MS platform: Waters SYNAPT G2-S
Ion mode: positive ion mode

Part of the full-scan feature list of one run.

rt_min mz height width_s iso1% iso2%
8.53 132.1023 4.8e3 21 - -
8.53 648.0562 3.7e3 16 - -
8.53 212.1287 3.2e3 17 - -
8.53 383.2283 3.1e3 30 - -
8.53 832.5748 2.3e3 12 - -
8.53 190.0259 2.3e3 12 - -
8.53 806.5643 2.2e3 21 - -
8.53 758.5652 2.2e3 42 - -
8.53 421.1833 2.1e3 16 - -
8.53 782.5605 1.9e3 29 - -
8.53 400.0285 1.5e3 33 - -
8.59 310.1282 7.3e3 30 24 -
8.59 520.3374 5.8e3 33 29 -
8.59 302.2179 5.4e3 17 - -
8.59 215.1025 5.1e3 21 - -
8.59 524.3690 4.7e3 33 - -
8.59 211.1075 3.9e3 14 - -
8.59 522.3527 3.5e3 38 - -
8.59 568.3364 3.2e3 33 - -
8.59 344.0316 3.0e3 17 - -
8.59 197.0916 2.8e3 17 - -
8.59 309.1657 2.6e3 30 - -
8.59 482.1996 2.0e3 22 - -
8.59 291.1542 1.9e3 21 - -
8.59 203.1503 1.7e3 37 - -
8.59 497.2333 1.5e3 88 - -
8.59 551.8027 1.3e3 25 - -
8.67 152.0568 7.3e3 17 - -
8.67 206.1022 7.2e3 21 - -
8.67 184.0736 6.5e3 21 - -
8.67 188.0919 4.9e3 26 - -
8.67 292.1182 3.2e3 30 - -
8.67 544.3367 3.1e3 30 - -
8.67 123.0554 2.9e3 35 - -
8.73 534.2945 7.3e3 21 - -
8.73 316.1361 7.0e3 21 - -
8.73 171.0770 5.9e3 12 - -
8.73 291.0687 5.9e3 17 - -
8.73 173.0922 5.6e3 21 - -
8.73 371.1325 5.4e3 17 - -
8.73 241.0797 5.1e3 26 - -
8.73 141.0663 4.8e3 14 - -
8.73 610.2544 4.7e3 17 - -
8.73 332.1097 4.3e3 30 - -
8.73 219.0974 4.2e3 26 - -
8.73 282.1541 3.8e3 42 - -
8.73 153.0659 3.8e3 21 - -
8.73 359.2639 3.5e3 22 - -
8.73 243.0954 3.1e3 35 - -
8.73 229.1188 3.0e3 33 - -
8.73 399.0911 2.9e3 14 - -
8.73 140.0692 2.9e3 38 - -
8.73 340.2228 2.9e3 17 - -
8.73 126.0552 2.6e3 47 - -
8.73 412.1586 2.6e3 17 - -
8.73 180.0870 2.0e3 16 - -
8.73 225.1236 1.8e3 59 - -
8.73 199.1086 1.8e3 30 - -
8.82 162.0763 6.4e3 30 - -
8.82 430.3009 5.2e3 12 - -
8.82 518.3190 5.0e3 26 - -
8.82 228.1162 4.3e3 35 - -
8.82 453.2084 3.2e3 30 - -
8.82 328.2228 2.4e3 16 - -
8.82 676.3751 2.2e3 17 - -
8.82 272.1062 2.2e3 47 - -
8.82 562.3250 2.2e3 25 - -
8.82 147.1136 1.6e3 21 - -
8.88 209.0922 7.1e3 30 - -
8.88 308.2177 5.8e3 42 - -
8.88 245.1136 5.7e3 16 - -
8.88 567.3855 4.5e3 30 - -
8.88 759.4151 4.5e3 16 - -
8.88 130.0502 4.5e3 35 - -
8.88 240.2321 3.9e3 59 - -
8.88 505.7738 3.6e3 30 54 -
8.88 382.1783 2.8e3 30 - -
8.88 246.0970 2.7e3 26 - -
8.88 217.1189 2.6e3 38 - -
8.88 455.2837 2.4e3 38 - -
8.88 268.2629 1.9e3 56 - -
8.94 221.0853 4.0e3 12 - -
8.94 808.3474 3.0e3 25 - -
8.94 155.0818 2.6e3 47 - -
8.94 845.5095 1.6e3 25 - -
9.02 236.0795 6.1e3 26 - -
9.02 282.0669 5.1e3 14 - -
9.02 376.0866 4.9e3 17 - -
9.02 212.0857 4.5e3 14 - -
9.02 100.0220 4.4e3 14 - -
9.02 370.0996 4.2e3 21 - -
9.02 376.9776 2.6e3 17 - -
9.02 392.0829 2.2e3 17 - -
9.02 451.1333 2.1e3 17 - -
9.02 435.1586 2.0e3 17 - -
9.02 125.0176 2.0e3 17 - -
9.02 141.0124 1.9e3 17 - -
9.02 458.4705 1.4e3 139 - -
9.08 182.0930 2.6e3 25 - -
9.08 514.5333 1.5e3 47 - -
9.08 361.3652 1.4e3 50 - -
9.08 233.1504 1.3e3 26 - -
9.17 288.2024 7.3e3 26 - -
9.17 204.0866 7.0e3 26 - -
9.17 731.7303 5.2e3 21 - -
9.17 186.0763 3.9e3 17 - -
9.17 255.0919 2.7e3 26 - -
9.17 732.0655 2.4e3 26 82 -
9.17 355.0689 2.3e3 33 - -
9.17 196.0970 2.3e3 25 - -
9.17 423.2570 2.0e3 43 - -
9.17 797.4031 1.9e3 25 - -
9.17 185.0607 1.7e3 17 - -
9.17 663.4514 1.3e3 30 - -
9.17 102.0553 1.3e3 17 - -
9.17 194.1542 1.2e3 26 - -
9.23 159.1132 5.5e3 17 - -
9.23 685.2015 5.5e3 47 70 -
9.23 208.1697 5.2e3 37 - -
9.23 213.1234 3.5e3 46 - -
9.23 242.1579 3.0e3 63 - -
9.23 492.2583 2.9e3 21 - -
9.23 227.1330 2.5e3 37 - -
9.23 310.1746 1.8e3 54 - -
9.23 158.1179 1.8e3 21 - -
9.23 226.1804 1.7e3 30 - -
9.23 230.2483 1.6e3 30 - -
9.23 281.0501 1.6e3 30 - -
9.23 348.0694 1.6e3 25 - -
9.23 169.1339 1.5e3 33 - -
9.23 209.1537 1.3e3 30 - -
9.23 119.0891 1.3e3 26 - -
9.23 240.2691 9.8e2 33 - -
9.23 147.0767 9.7e2 17 - -
9.23 486.5016 9.3e2 38 - -
9.23 688.1983 7.1e2 25 - -
9.31 188.1393 3.9e3 17 - -
9.31 828.2945 3.3e3 30 - -
9.31 130.0868 2.7e3 21 - -
9.31 179.0811 2.5e3 42 - -
9.31 129.1391 1.2e3 26 - -
9.37 307.0437 6.4e3 25 - -
9.37 100.0399 5.8e3 17 - -
9.37 348.0883 5.1e3 26 - -
9.37 310.1311 5.1e3 12 - -
9.37 195.9940 2.7e3 16 - -
9.37 199.1132 1.8e3 25 - -
9.37 365.1572 1.6e3 33 - -
9.37 326.3780 1.3e3 38 - -
9.37 334.3372 1.1e3 35 - -
9.43 548.1489 4.2e3 17 - -
9.43 381.2504 3.1e3 33 - -
9.43 409.1819 1.6e3 117 - -
9.43 453.2078 1.1e3 21 - -
9.52 108.0116 3.7e3 12 - -
9.52 222.0444 2.9e3 30 - -
9.52 780.1502 2.3e3 63 74 -
9.52 701.4082 9.7e2 21 - -
9.52 348.3258 9.0e2 35 - -
9.58 296.0654 2.6e3 25 - -
9.66 431.8653 4.6e3 14 - -
9.66 293.9536 4.5e3 14 - -
9.66 189.9064 4.0e3 14 - -
9.66 627.8193 3.2e3 21 - -
9.66 222.8233 2.4e3 30 - -
9.66 224.8207 1.5e3 26 - -
9.72 359.8444 7.2e3 12 - -
9.72 441.7901 6.0e3 12 - -
9.72 249.0035 1.2e3 17 - -
9.80 637.7435 6.4e3 16 - -
9.80 459.8969 5.9e3 12 - -
9.80 697.7852 5.6e3 16 - -
9.80 319.9097 5.3e3 16 - -
9.80 559.8738 5.2e3 16 - -
9.80 737.7174 4.7e3 16 - -
9.80 653.7738 4.4e3 21 - -
9.80 639.7414 4.3e3 16 - -
9.80 555.7974 4.1e3 16 - -
9.80 791.6857 3.6e3 21 - -
9.80 595.7332 3.2e3 21 - -
9.80 736.7187 2.5e3 16 - -
9.86 388.8595 7.1e3 21 - -
9.86 626.7458 6.2e3 21 - -
9.86 488.8344 5.9e3 21 - -
9.86 528.7696 5.4e3 21 - -
9.86 192.9070 5.1e3 17 - -
9.86 430.7928 4.0e3 21 - -
9.86 670.7553 3.7e3 21 - -
9.86 766.6577 2.8e3 21 - -
9.86 612.7135 2.8e3 21 - -
9.86 710.6891 2.7e3 21 - -
9.93 468.7295 7.1e3 26 - -
9.93 132.0772 6.9e3 17 - -
9.93 550.6746 6.1e3 26 - -
9.93 372.7510 5.8e3 33 - -
9.93 664.6815 5.6e3 21 - -
9.93 648.6514 5.0e3 17 - -
9.93 568.7045 4.9e3 26 - -
9.93 650.6502 4.1e3 12 - -
9.93 470.7273 3.9e3 17 - -
9.93 666.6793 3.2e3 21 - -
9.93 704.6192 3.1e3 21 - -
9.93 802.5914 3.0e3 21 - -
9.93 847.6058 2.2e3 26 - -
9.93 782.1465 1.7e3 21 - -
9.93 416.7598 1.7e3 21 - -
10.01 592.6078 6.1e3 21 - -
10.01 508.6646 5.5e3 26 - -
10.01 688.5859 3.2e3 34 - -
10.01 246.0037 2.6e3 25 - -
10.07 102.0919 6.3e3 37 - -
10.07 118.0868 4.5e3 50 - -
10.07 779.1444 2.3e3 33 - -
10.07 350.0844 1.8e3 59 - -
10.07 834.3546 1.7e3 38 - -
10.07 365.1559 1.6e3 59 - -
10.07 514.5331 1.5e3 63 - -
10.07 321.1307 1.4e3 47 - -
10.15 344.9980 1.8e3 52 - -
10.15 283.0622 1.5e3 24 - -
10.15 483.2196 1.2e3 17 - -
10.15 439.1931 1.1e3 33 - -
10.21 527.2459 1.8e3 43 - -
10.29 168.0768 5.5e3 12 - -
10.29 178.1075 4.8e3 29 - -
10.29 124.0873 4.5e3 43 - -
10.29 241.1546 4.1e3 34 - -
10.29 170.0927 3.9e3 47 - -
10.29 235.0588 3.5e3 16 - -
10.29 307.0433 2.5e3 47 - -
10.29 192.1232 2.2e3 21 - -
10.36 236.1487 4.7e3 12 - -
10.36 212.8512 2.4e3 12 - -
10.36 213.1233 2.4e3 73 - -
10.36 248.1490 1.5e3 38 - -
10.36 224.0617 1.3e3 33 - -
10.36 308.2181 1.2e3 33 - -
10.36 701.4078 9.2e2 26 - -
10.42 283.1218 3.6e3 29 - -
10.42 302.1590 3.5e3 26 - -
10.42 211.0712 1.4e3 34 - -
10.42 833.4165 1.2e3 34 - -
10.50 147.0767 6.5e3 17 - -
10.50 208.0602 5.3e3 17 - -
10.50 203.1390 5.3e3 21 - -
10.56 560.2152 7.1e3 17 - -
10.56 225.0868 7.0e3 25 - -
10.56 408.1124 2.6e3 25 - -
10.56 247.1289 2.1e3 25 - -
10.56 482.3083 1.3e3 21 - -
10.64 144.1023 5.2e3 26 - -
10.64 164.9883 2.1e3 34 - -
10.64 127.0329 1.5e3 33 - -
10.64 824.4250 1.4e3 17 - -
10.64 275.1239 1.4e3 47 - -
10.64 180.9831 1.4e3 30 - -
10.70 832.2374 6.1e3 63 - -
10.70 833.2384 5.3e3 59 - -
10.70 834.2363 4.6e3 59 46 28
10.70 627.1993 3.6e3 30 - -
10.70 279.6853 3.6e3 43 - -
10.70 686.2000 3.2e3 67 - -
10.70 731.3842 3.2e3 17 - -
10.70 184.0910 2.9e3 68 - -
10.70 429.2435 2.3e3 16 - -
10.79 452.1861 3.1e3 16 - -
10.79 687.1993 2.7e3 59 - -
10.79 511.2960 2.6e3 35 - -
10.79 845.3938 1.9e3 30 - -
10.85 376.1963 5.4e3 35 - -
10.85 578.3004 2.0e3 30 - -
10.85 191.1395 1.3e3 35 - -
10.91 116.0711 5.5e3 21 - -
10.91 204.0864 4.4e3 21 - -
10.91 480.9196 4.1e3 12 - -
10.99 328.1127 6.2e3 30 - -
10.99 226.0708 5.9e3 14 - -
10.99 102.0554 4.1e3 51 - -
10.99 280.0944 3.7e3 30 - -
10.99 126.0554 3.5e3 21 - -
10.99 502.2097 3.4e3 21 - -
10.99 240.2319 3.4e3 51 - -
10.99 246.0973 3.1e3 22 - -
10.99 610.1821 2.8e3 153 - -
10.99 185.0935 2.5e3 26 - -
10.99 123.0557 2.2e3 35 - -
10.99 297.1444 1.7e3 26 - -
11.05 371.0416 5.8e3 17 - -
11.05 381.1031 5.1e3 26 - -
11.05 175.1190 5.0e3 22 - -
11.05 310.1758 4.5e3 30 - -
11.05 367.1964 3.6e3 17 - -
11.05 484.2756 2.6e3 38 - -
11.05 130.0864 2.5e3 17 - -
11.05 355.0687 1.8e3 80 - -
11.05 612.1811 1.6e3 76 - -
11.05 114.0553 1.4e3 17 - -
11.05 158.0926 1.3e3 21 - -
11.14 102.0916 6.2e3 17 - -
11.14 362.1029 5.4e3 14 - -
11.14 208.1695 2.7e3 73 - -
11.20 684.2007 6.6e3 67 68 -
11.20 389.1768 3.0e3 17 - -
11.20 611.1811 1.7e3 105 - -
11.28 249.1441 7.2e3 12 - -
11.28 202.0701 4.4e3 17 - -
11.28 629.8229 4.4e3 17 89 -
11.34 288.1047 4.2e3 21 - -
11.40 774.3434 4.0e3 21 - -
11.40 367.1110 3.2e3 30 - -
11.40 178.0586 2.2e3 26 - -
11.49 226.9042 6.8e3 14 - -
11.49 593.8094 6.5e3 14 - -
11.49 756.8059 6.3e3 17 - -
11.49 698.7649 5.7e3 17 - -
11.49 838.8099 4.9e3 14 - -
11.49 332.8684 1.9e3 22 - -
11.55 221.0180 2.5e3 30 - -
11.55 354.8940 1.7e3 17 - -
11.63 280.0926 5.7e3 37 - -
11.63 401.2131 4.9e3 25 - -
11.63 267.0443 2.5e3 22 - -
11.69 543.1302 2.7e3 33 - -
11.84 759.2195 5.1e3 128 - -
11.84 833.2370 4.0e3 69 - -
11.84 177.1235 3.8e3 25 - -
11.84 264.0896 3.2e3 30 - -
11.84 156.0769 2.5e3 56 - -
11.84 809.3791 2.4e3 42 - -
11.90 242.6414 5.0e3 30 - -
11.90 261.1437 3.6e3 47 - -
11.90 848.3862 1.5e3 30 - -
11.98 333.0854 3.0e3 39 - -
11.98 826.3985 2.4e3 37 - -
11.98 792.3898 1.9e3 72 - -
12.05 230.0956 5.9e3 26 - -
12.05 186.1060 5.7e3 30 - -
12.05 148.0608 4.3e3 30 - -
12.05 791.3763 4.1e3 34 - -
12.05 240.2321 3.2e3 72 - -
12.05 802.3859 2.9e3 76 - -
12.05 258.1099 2.6e3 47 - -
12.05 830.3932 2.0e3 60 - -
12.05 696.3490 1.8e3 39 - -
12.05 807.3808 1.7e3 34 - -
12.13 246.0797 5.6e3 37 - -
12.13 485.2779 3.7e3 42 - -
12.13 836.3896 2.1e3 47 - -
12.13 803.4045 1.7e3 25 - -
12.13 842.0652 1.3e3 34 - -
12.19 686.1946 2.7e3 51 - -
12.19 778.3812 1.8e3 42 - -
12.19 816.3891 1.6e3 16 - -
12.19 330.0742 1.4e3 16 - -
12.28 817.4002 2.9e3 39 - -
12.28 834.3955 2.4e3 30 - -
12.28 845.4007 2.4e3 34 - -
12.34 758.2194 6.5e3 128 - -
12.34 807.3969 2.1e3 39 - -
12.34 834.2514 1.9e3 34 - -
12.34 780.3765 1.5e3 34 - -
12.40 760.2159 4.3e3 119 46 -
12.40 303.1766 4.0e3 26 - -
12.40 116.0709 2.9e3 56 - -
12.40 272.1712 2.7e3 39 - -
12.40 208.1694 1.7e3 69 - -
12.40 839.4202 1.6e3 39 - -
12.40 766.3744 1.6e3 26 - -
12.48 374.2137 4.9e3 35 - -
12.48 129.1025 3.6e3 26 - -
12.48 799.2084 2.5e3 39 - -
12.48 806.3903 2.0e3 42 - -
12.48 774.3798 1.9e3 69 - -
12.48 790.3865 1.9e3 44 - -
12.48 845.4326 1.9e3 39 - -
12.48 658.0169 1.5e3 26 - -
12.63 324.1277 5.3e3 26 - -
12.63 301.1517 5.1e3 21 - -
12.63 686.2002 3.1e3 102 - -
12.69 397.2540 4.9e3 14 - -
12.69 835.2336 2.3e3 77 - -
12.69 635.7681 2.0e3 21 108 -
12.77 246.1807 6.9e3 16 - -
12.77 847.9512 1.7e3 33 - -
12.84 847.2870 2.0e3 35 - -
12.90 829.3907 2.0e3 35 - -
12.90 796.2445 1.7e3 33 - -
12.90 819.3886 1.3e3 16 - -
12.98 835.2510 2.3e3 21 - -
13.04 431.2343 7.2e3 17 - -
13.04 812.3856 6.7e3 30 - -
13.04 812.8770 3.4e3 22 - -
13.04 823.3875 3.3e3 26 - -
13.04 832.2241 2.4e3 25 - -
13.04 842.4270 2.3e3 33 - -
13.04 843.0891 2.1e3 26 - -
13.13 162.9559 6.6e3 17 - -
13.27 295.1493 6.5e3 16 - -
13.27 259.1285 4.0e3 16 - -
13.27 837.0843 3.0e3 25 - -
